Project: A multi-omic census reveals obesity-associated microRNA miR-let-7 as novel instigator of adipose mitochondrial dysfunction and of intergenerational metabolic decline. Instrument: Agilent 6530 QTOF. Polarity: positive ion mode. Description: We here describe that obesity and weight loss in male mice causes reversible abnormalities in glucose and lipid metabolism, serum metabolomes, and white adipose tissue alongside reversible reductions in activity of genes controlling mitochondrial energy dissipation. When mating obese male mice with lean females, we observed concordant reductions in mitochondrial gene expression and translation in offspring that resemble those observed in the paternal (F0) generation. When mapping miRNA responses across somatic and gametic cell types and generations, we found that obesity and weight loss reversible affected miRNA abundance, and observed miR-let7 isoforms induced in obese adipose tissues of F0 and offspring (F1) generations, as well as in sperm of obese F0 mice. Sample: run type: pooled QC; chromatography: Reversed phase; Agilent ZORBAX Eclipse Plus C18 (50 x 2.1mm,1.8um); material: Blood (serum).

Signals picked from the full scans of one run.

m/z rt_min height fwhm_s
82.024 2.61 6.8e2 10
156.044 2.61 1.6e3 4
144.061 2.61 1.4e3 3
180.990 2.61 1.0e3 14
159.969 2.61 7.6e2 11
263.073 2.62 1.2e3 3
152.096 2.62 1.1e3 2
152.024 2.62 9.5e2 4
186.076 2.62 7.5e2 8
123.057 2.62 7.4e2 11
224.127 2.63 8.5e2 6
154.969 2.63 1.3e3 8
203.051 2.63 1.2e3 4
140.068 2.64 3.3e3 5
136.051 2.64 2.0e3 5
203.054 2.64 1.0e3 4
181.989 2.64 8.5e2 4
146.072 2.65 8.1e2 4
194.118 2.66 1.2e3 7
162.113 2.66 7.5e2 4
68.993 2.67 7.2e2 7
139.964 2.68 1.3e3 24
419.315 2.68 8.6e2 31
201.006 2.69 9.9e2 5
102.091 2.69 8.9e2 6
418.118 2.69 8.6e2 1
84.081 2.69 3.8e3 5
61.065 2.69 1.8e3 3
147.075 2.69 7.2e2 13
43.055 2.70 4.1e3 5
924.014 2.70 2.2e3 205
110.010 2.70 1.5e3 21
183.987 2.70 1.1e3 24
277.026 2.70 9.1e2 1
42.035 2.71 3.0e3 5
416.121 2.71 2.0e3 8
116.068 2.71 7.5e2 6
417.119 2.71 3.3e3 8
290.162 2.71 3.0e3 5
142.059 2.71 1.4e3 5
161.181 2.71 9.5e2 3
148.076 2.71 7.2e2 5
221.094 2.72 1.7e3 4
159.068 2.72 1.6e3 5
195.994 2.72 1.4e3 41
193.097 2.72 1.0e3 4
180.991 2.72 8.3e2 3
327.190 2.72 1.7e3 3
277.029 2.72 1.1e3 3
117.056 2.72 1.1e3 5
418.116 2.72 1.1e3 5
115.058 2.72 1.0e3 4
154.971 2.72 7.9e2 2
90.508 2.73 1.1e3 11
151.033 2.73 1.0e3 5
199.083 2.73 8.9e2 5
167.013 2.73 1.6e3 71
263.074 2.74 1.1e3 3
140.966 2.74 6.9e2 2
143.959 2.75 7.4e2 25
204.085 2.76 1.0e3 4
119.089 2.76 9.3e2 8
149.989 2.76 8.0e2 2
103.041 2.76 7.1e2 5
124.087 2.77 1.1e3 14
230.099 2.77 8.5e2 4
239.025 2.78 9.4e2 8
98.984 2.78 1.9e3 16
130.966 2.78 1.1e3 16
144.057 2.78 1.0e3 6
159.965 2.78 8.2e2 5
88.508 2.78 7.0e2 3
142.962 2.79 1.3e3 12
142.057 2.79 8.9e2 2
128.068 2.79 8.6e2 4
144.063 2.80 1.0e3 3
203.051 2.80 9.0e2 5
197.998 2.80 8.4e2 18
207.985 2.80 9.6e2 14
224.126 2.81 7.2e2 4
82.024 2.81 7.1e2 5
178.116 2.82 2.0e3 5
140.962 2.82 9.3e2 4
180.990 2.82 8.9e2 9
113.963 2.82 8.1e2 27
257.970 2.82 9.4e2 7
290.160 2.83 7.0e2 7
90.507 2.85 1.1e3 5
151.095 2.85 1.1e3 6
156.045 2.85 1.0e3 7
181.988 2.85 8.6e2 9
236.941 2.85 7.4e2 5
184.983 2.85 1.2e3 3
161.076 2.86 1.1e3 3
159.968 2.86 1.1e3 17
159.001 2.87 1.6e3 5
186.075 2.87 9.2e2 15
149.986 2.87 8.2e2 15
171.991 2.87 7.3e2 14
249.119 2.88 8.1e2 3
61.038 2.88 8.0e2 13
131.930 2.88 1.1e3 31
194.117 2.88 1.1e3 12
257.965 2.88 8.7e2 7
207.983 2.89 9.8e2 2
245.147 2.89 8.2e2 12
115.040 2.89 3.0e3 4
142.055 2.90 7.7e2 4
227.996 2.90 2.0e3 4
224.130 2.90 1.1e3 5
60.046 2.90 9.5e2 7
146.071 2.90 9.5e2 9
178.121 2.91 1.5e3 22
172.957 2.92 2.1e3 17
124.087 2.92 1.2e3 38
245.152 2.92 7.7e2 4
87.044 2.92 1.4e3 4
212.020 2.92 7.8e2 2
201.074 2.93 3.5e3 3
162.113 2.93 8.7e2 4
441.289 2.93 7.1e2 3
340.157 2.93 1.2e3 7
99.043 2.94 1.6e3 4
234.952 2.94 7.4e2 3
139.965 2.95 1.4e3 31
101.078 2.95 1.4e3 8
199.988 2.95 8.5e2 4
203.052 2.95 1.1e3 1
103.039 2.97 1.1e3 26
181.988 2.97 9.7e2 6
97.969 2.98 3.0e3 82
184.984 2.98 1.0e3 8
90.508 2.98 1.1e3 12
217.153 2.98 9.5e2 3
152.026 2.98 8.1e2 6
143.959 2.98 7.3e2 5
279.134 3.00 1.6e3 5
133.049 3.01 6.9e2 4
307.064 3.01 2.1e3 4
959.965 3.01 1.1e3 17
145.048 3.02 2.0e3 44
142.961 3.03 1.3e3 10
253.025 3.03 1.3e3 5
161.019 3.03 9.9e2 5
88.510 3.03 7.1e2 9
203.055 3.04 8.1e2 6
203.051 3.04 9.6e2 7
156.045 3.05 1.5e3 14
253.029 3.05 1.0e3 4
151.038 3.05 9.8e2 3
197.999 3.05 7.9e2 2
61.037 3.05 7.1e2 7
138.965 3.05 1.1e3 5
228.045 3.05 8.1e2 6
100.157 3.05 7.1e2 7
142.055 3.06 8.1e2 9
178.119 3.06 9.6e2 3
211.998 3.07 9.2e2 5
245.151 3.07 7.0e2 5
159.968 3.08 9.6e2 3
172.957 3.09 1.9e3 25
257.969 3.09 8.3e2 13
147.075 3.09 7.8e2 9
149.987 3.11 8.5e2 6
245.148 3.11 7.8e2 2
159.003 3.11 1.3e3 2
160.079 3.12 1.2e3 4
186.077 3.12 8.6e2 3
160.104 3.12 7.2e2 3
123.059 3.12 7.0e2 2
130.008 3.12 3.2e3 84
128.069 3.15 7.6e2 12
174.958 3.15 7.4e2 2
61.036 3.15 7.2e2 6
207.985 3.16 1.2e3 18
156.971 3.16 6.8e2 6
130.966 3.16 1.3e3 19
234.949 3.16 8.9e2 2
183.988 3.17 1.2e3 8
197.998 3.17 7.4e2 5
176.129 3.18 1.2e3 5
177.104 3.18 8.3e2 8
172.955 3.19 1.6e3 4
98.985 3.19 1.5e3 3
263.077 3.19 1.3e3 28
419.320 3.19 8.7e2 4
131.932 3.19 7.3e2 3
234.027 3.20 1.2e3 4
419.313 3.20 8.6e2 8
127.039 3.20 7.1e2 11
151.035 3.20 1.3e3 25
159.968 3.20 1.1e3 18
84.960 3.21 1.4e3 13
130.044 3.21 8.7e2 3
149.987 3.21 7.6e2 4
68.993 3.21 7.5e2 2
257.970 3.22 7.8e2 6
146.074 3.22 1.0e3 9
181.987 3.22 8.9e2 15
110.010 3.23 1.7e3 22
72.937 3.23 7.5e2 12
245.150 3.23 1.2e3 8
122.964 3.24 1.8e3 51
223.991 3.24 1.4e3 19
109.076 3.24 1.2e3 18
195.995 3.25 1.2e3 30
186.074 3.25 8.7e2 2
180.990 3.26 1.0e3 14
655.168 3.27 2.3e3 4
959.964 3.27 1.0e3 26
179.991 3.27 3.3e3 65
90.508 3.27 1.4e3 12
184.981 3.27 1.1e3 2
100.158 3.27 7.0e2 2
194.117 3.28 1.2e3 13
96.962 3.28 8.1e2 35
156.970 3.28 7.5e2 7
156.043 3.28 2.1e3 12
328.090 3.28 8.4e2 2
170.082 3.29 9.3e2 4
207.984 3.30 1.2e3 8
119.087 3.30 8.0e2 3
160.105 3.30 6.9e2 4
60.046 3.30 1.2e3 20
69.034 3.30 1.2e3 4
166.049 3.30 8.9e2 3
174.956 3.30 7.3e2 4
159.002 3.31 1.5e3 3
136.051 3.31 2.3e3 24
184.984 3.32 8.8e2 6
197.997 3.32 8.9e2 15
245.150 3.33 1.7e3 5
110.010 3.33 1.3e3 14
207.987 3.33 8.4e2 3
113.963 3.33 7.3e2 11
61.008 3.34 2.5e3 50
116.977 3.34 1.6e3 30
199.989 3.34 7.9e2 5
194.116 3.35 1.7e3 2
224.128 3.35 1.4e3 35
100.932 3.35 7.1e2 6
142.056 3.35 7.0e2 3
433.153 3.35 7.0e2 3
320.096 3.35 3.8e3 4
192.067 3.35 1.9e3 4
81.521 3.36 3.5e3 75
336.070 3.36 1.9e3 3
437.175 3.36 7.1e2 2
152.023 3.36 9.3e2 25
193.928 3.36 7.2e2 7
166.079 3.36 6.9e2 3
203.053 3.37 8.1e2 9
143.994 3.37 7.1e2 5
173.080 3.37 1.2e3 7
90.008 3.38 8.6e2 4
257.971 3.39 7.9e2 4
154.968 3.39 1.5e3 69
136.052 3.40 2.1e3 7
367.151 3.41 3.4e3 3
160.075 3.41 7.5e2 6
123.058 3.41 6.8e2 5
172.959 3.41 1.5e3 5
159.002 3.41 1.4e3 2
146.078 3.41 1.2e3 4
81.938 3.43 1.5e3 7
223.990 3.43 1.4e3 11
234.950 3.43 7.9e2 7
145.048 3.43 1.8e3 23
100.156 3.43 8.9e2 9
109.076 3.44 8.8e2 5
194.119 3.44 2.6e3 7
156.044 3.44 1.8e3 10
506.226 3.44 1.2e3 2
180.989 3.44 9.9e2 3
173.077 3.44 9.8e2 8
101.078 3.45 1.8e3 16
207.987 3.46 1.0e3 7
160.072 3.46 7.5e2 3
392.168 3.47 1.4e3 2
186.076 3.47 7.6e2 14
226.061 3.48 9.2e2 2
210.050 3.48 2.8e3 4
378.134 3.48 2.6e3 2
385.084 3.48 2.1e3 3
534.193 3.48 1.9e3 2
267.012 3.48 7.3e2 3
180.986 3.48 7.0e2 2
188.068 3.49 4.3e3 3
266.012 3.49 3.0e3 5
550.163 3.49 2.5e3 2
369.117 3.49 1.6e3 3
572.144 3.49 1.4e3 3
594.130 3.49 1.1e3 3
204.040 3.49 1.0e3 3
265.820 3.49 1.0e3 2
119.077 3.49 1.0e3 4
520.200 3.49 9.6e2 2
685.279 3.49 9.2e2 2
148.075 3.49 8.7e2 3
407.066 3.49 8.7e2 3
102.044 3.49 8.4e2 3
421.061 3.49 7.6e2 3
148.078 3.49 1.3e3 2
398.223 3.49 1.2e3 1
250.039 3.50 1.4e3 4
190.108 3.50 1.2e3 3
320.096 3.50 8.4e2 2
79.055 3.51 1.3e3 3
139.965 3.51 1.0e3 3
419.313 3.51 9.2e2 16
265.011 3.51 6.9e2 2
321.064 3.52 1.1e3 2
139.963 3.52 9.5e2 9
96.962 3.52 7.7e2 4
183.989 3.52 7.2e2 3
195.120 3.53 9.8e2 4
151.092 3.53 8.5e2 3
180.991 3.53 7.9e2 7
140.961 3.53 7.2e2 3
136.053 3.53 1.9e3 1
159.968 3.53 8.8e2 4
250.094 3.54 3.8e3 1
137.048 3.54 8.5e2 3
194.118 3.54 2.6e3 3
305.086 3.54 1.5e3 4
100.156 3.54 1.3e3 5
224.127 3.55 1.1e3 3
184.984 3.55 8.1e2 5
203.055 3.55 6.9e2 2
110.012 3.55 1.1e3 5
124.085 3.55 8.8e2 3
217.104 3.55 8.3e2 4
123.054 3.56 9.3e2 7
350.118 3.56 7.8e2 3
168.067 3.57 2.9e3 3
241.027 3.57 2.0e3 2
311.073 3.57 1.2e3 2
229.075 3.57 7.0e2 2
417.702 3.57 2.7e3 2
418.693 3.57 2.2e3 2
71.050 3.57 1.6e3 3
434.169 3.57 1.6e3 3
197.037 3.57 9.8e2 2
373.035 3.58 3.5e3 1
487.737 3.58 1.7e3 2
128.066 3.58 1.6e3 2
432.136 3.58 1.4e3 2
866.333 3.58 1.4e3 2
161.539 3.58 1.0e3 2
284.132 3.58 9.9e2 3
258.144 3.58 9.0e2 1
537.270 3.58 8.9e2 2
155.010 3.58 7.9e2 2
681.187 3.58 7.6e2 1
436.087 3.58 6.8e2 2
243.099 3.58 2.7e3 2
117.056 3.58 1.8e3 2
99.044 3.58 1.5e3 2
81.035 3.58 1.1e3 2
419.316 3.58 9.7e2 8
265.079 3.59 2.7e3 3
393.135 3.59 8.2e2 3
350.123 3.59 7.3e2 3
90.009 3.59 8.7e2 10
136.051 3.60 2.6e3 11
223.988 3.60 1.1e3 5
245.102 3.60 9.0e2 2
378.142 3.60 7.7e2 4
333.095 3.60 4.0e3 2
370.161 3.60 1.3e3 3
149.986 3.60 8.8e2 6
318.153 3.61 4.2e3 2
355.080 3.61 1.5e3 2
172.096 3.61 1.1e3 3
190.106 3.61 9.7e2 2
61.038 3.61 8.8e2 22
201.994 3.62 1.5e3 2
176.093 3.62 1.4e3 2
276.009 3.62 1.3e3 2
116.070 3.62 2.2e3 4
145.048 3.62 1.5e3 13
345.988 3.62 1.4e3 2
159.001 3.62 1.3e3 2
263.079 3.63 1.2e3 11
195.124 3.63 9.3e2 4
207.988 3.63 8.6e2 4
402.976 3.63 8.4e2 2
200.996 3.63 8.5e2 9
184.987 3.63 7.0e2 1
253.119 3.64 7.3e2 2
276.180 3.64 2.8e3 2
180.989 3.64 9.1e2 5
140.961 3.65 7.7e2 5
268.117 3.65 9.3e2 2
219.135 3.66 2.2e3 2
230.100 3.66 2.0e3 2
154.966 3.66 1.3e3 3
195.993 3.66 1.2e3 5
291.098 3.66 1.2e3 2
159.968 3.66 1.1e3 13
